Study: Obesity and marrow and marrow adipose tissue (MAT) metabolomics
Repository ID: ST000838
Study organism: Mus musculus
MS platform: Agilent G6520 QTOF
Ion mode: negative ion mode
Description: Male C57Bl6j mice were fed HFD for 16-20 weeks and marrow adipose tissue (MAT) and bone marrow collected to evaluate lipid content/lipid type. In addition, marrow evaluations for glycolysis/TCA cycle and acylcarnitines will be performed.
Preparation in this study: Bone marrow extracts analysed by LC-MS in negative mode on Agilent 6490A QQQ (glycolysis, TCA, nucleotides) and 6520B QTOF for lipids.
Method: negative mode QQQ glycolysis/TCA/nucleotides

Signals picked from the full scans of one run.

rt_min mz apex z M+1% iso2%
9.21 568.739 1.6e3 - - -
9.21 1004.601 1.5e3 - - -
9.21 462.769 1.4e3 - - -
9.21 948.615 1.2e3 - - -
9.21 731.699 1.1e3 - - -
9.21 578.740 1.1e3 - - -
9.21 552.777 1.1e3 - - -
9.21 1184.535 1.1e3 - - -
9.21 1018.614 1.0e3 - - -
9.21 157.012 1.0e3 - - -
9.21 1062.582 1.0e3 - - -
9.21 1014.599 1.0e3 - - -
9.22 632.722 1.3e3 - - -
9.22 902.624 1.2e3 - - -
9.22 919.628 1.1e3 - - -
9.22 839.663 1.1e3 - - -
9.22 736.680 1.0e3 - - -
9.22 742.677 1.0e3 - - -
9.22 446.818 1.0e3 - - -
9.24 256.239 3.5e3 - - -
9.24 280.128 1.7e3 - - -
9.24 1116.526 1.4e3 - - -
9.24 632.710 1.2e3 - - -
9.24 486.814 1.1e3 - - -
9.24 906.613 1.1e3 - - -
9.24 640.787 1.0e3 - - -
9.26 634.707 1.5e3 - - -
9.26 1010.570 1.3e3 - - -
9.26 600.781 1.2e3 - - -
9.27 616.750 1.9e3 - - -
9.27 886.645 1.4e3 - - -
9.27 817.667 1.3e3 - - -
9.27 954.613 1.2e3 - - -
9.27 420.779 1.1e3 - - -
9.27 899.623 1.1e3 - - -
9.27 875.635 1.0e3 - - -
9.27 953.605 1.0e3 - - -
9.29 556.786 3.0e3 - - -
9.29 155.048 2.1e3 - - -
9.29 550.783 1.3e3 - - -
9.29 883.667 1.1e3 - - -
9.29 1029.589 1.0e3 - - -
9.31 826.689 2.0e3 - - -
9.31 606.786 1.6e3 - - -
9.31 468.859 1.6e3 - - -
9.31 840.653 1.5e3 1 79 -
9.31 1086.597 1.4e3 - - -
9.31 972.617 1.1e3 - - -
9.32 786.683 2.4e3 - - -
9.32 370.894 1.9e3 - - -
9.32 802.697 1.3e3 - - -
9.32 779.701 1.2e3 - - -
9.32 885.672 1.2e3 - - -
9.32 748.716 1.1e3 - - -
9.32 1044.613 1.1e3 - - -
9.34 942.637 2.0e3 1 49 -
9.34 811.681 1.5e3 - - -
9.34 912.663 1.3e3 - - -
9.34 781.706 1.3e3 - - -
9.34 1014.622 1.1e3 - - -
9.34 883.683 1.0e3 - - -
9.36 940.653 2.2e3 - - -
9.36 500.822 2.1e3 - - -
9.36 182.925 2.1e3 - - -
9.36 672.752 1.6e3 - - -
9.36 865.662 1.4e3 1 75 -
9.36 1050.604 1.4e3 - - -
9.36 574.820 1.3e3 - - -
9.36 994.612 1.3e3 - - -
9.36 890.657 1.2e3 - - -
9.36 749.717 1.2e3 - - -
9.36 984.640 1.2e3 - - -
9.36 1024.615 1.2e3 - - -
9.36 1018.625 1.1e3 - - -
9.36 842.660 1.1e3 - - -
9.36 621.327 1.0e3 - - -
9.36 704.763 1.0e3 - - -
9.37 970.656 1.6e3 - - -
9.37 347.890 1.3e3 - - -
9.37 1194.568 1.3e3 - - -
9.37 518.862 1.1e3 - - -
9.37 772.718 1.1e3 - - -
9.37 967.628 1.1e3 - - -
9.37 965.647 1.0e3 - - -
9.39 556.787 3.8e3 - - -
9.39 1154.573 2.9e3 - - -
9.39 924.668 1.3e3 - - -
9.39 476.864 1.3e3 - - -
9.39 989.633 1.1e3 - - -
9.39 220.923 1.1e3 - - -
9.39 895.645 1.1e3 - - -
9.39 1004.623 1.1e3 - - -
9.39 1029.605 1.0e3 - - -
9.39 732.707 1.0e3 - - -
9.41 729.716 1.7e3 - - -
9.41 1086.605 1.5e3 - - -
9.41 863.675 1.2e3 - - -
9.41 1101.586 1.2e3 1 83 -
9.41 1036.640 1.1e3 1 75 -
9.41 1042.617 1.1e3 - - -
